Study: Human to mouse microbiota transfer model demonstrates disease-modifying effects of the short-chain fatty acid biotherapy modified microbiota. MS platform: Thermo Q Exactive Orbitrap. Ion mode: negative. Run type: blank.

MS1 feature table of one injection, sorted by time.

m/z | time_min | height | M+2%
304.4033 | 9.27 | 3.7e4 | -
511.8099 | 9.27 | 3.7e4 | -
365.3744 | 9.27 | 3.6e4 | -
375.8678 | 9.29 | 1.2e5 | -
629.7866 | 9.29 | 5.3e4 | -
620.7821 | 9.29 | 5.1e4 | -
308.8840 | 9.30 | 4.6e4 | -
746.7449 | 9.30 | 3.3e4 | -
185.6072 | 9.32 | 8.2e4 | -
414.8479 | 9.32 | 5.9e4 | -
100.9928 | 9.32 | 4.8e4 | -
299.8821 | 9.32 | 4.7e4 | -
520.8128 | 9.32 | 3.9e4 | -
373.2237 | 9.33 | 4.0e4 | -
505.9898 | 9.33 | 3.6e4 | -
146.0245 | 9.33 | 3.4e4 | -
462.8441 | 9.35 | 3.7e4 | -
771.7420 | 9.36 | 3.9e4 | -
247.9115 | 9.36 | 3.5e4 | -
398.3602 | 9.38 | 4.1e4 | -
410.8242 | 9.38 | 3.7e4 | -
309.1714 | 9.38 | 3.6e4 | -
384.8741 | 9.38 | 3.5e4 | -
420.8649 | 9.40 | 4.1e4 | -
704.7583 | 9.40 | 3.6e4 | -
304.4035 | 9.41 | 3.5e4 | -
353.8895 | 9.41 | 3.5e4 | -
478.8305 | 9.43 | 4.6e4 | -
147.0297 | 9.44 | 3.3e4 | -
462.8698 | 9.46 | 5.8e4 | -
693.7624 | 9.46 | 4.3e4 | -
393.1997 | 9.46 | 4.1e4 | -
788.7310 | 9.46 | 3.7e4 | -
886.7180 | 9.46 | 3.4e4 | -
512.8232 | 9.47 | 4.1e4 | -
406.8599 | 9.47 | 3.4e4 | -
100.9784 | 9.49 | 3.4e4 | -
337.8879 | 9.51 | 4.1e4 | -
610.8201 | 9.51 | 4.0e4 | -
230.9357 | 9.51 | 3.7e4 | -
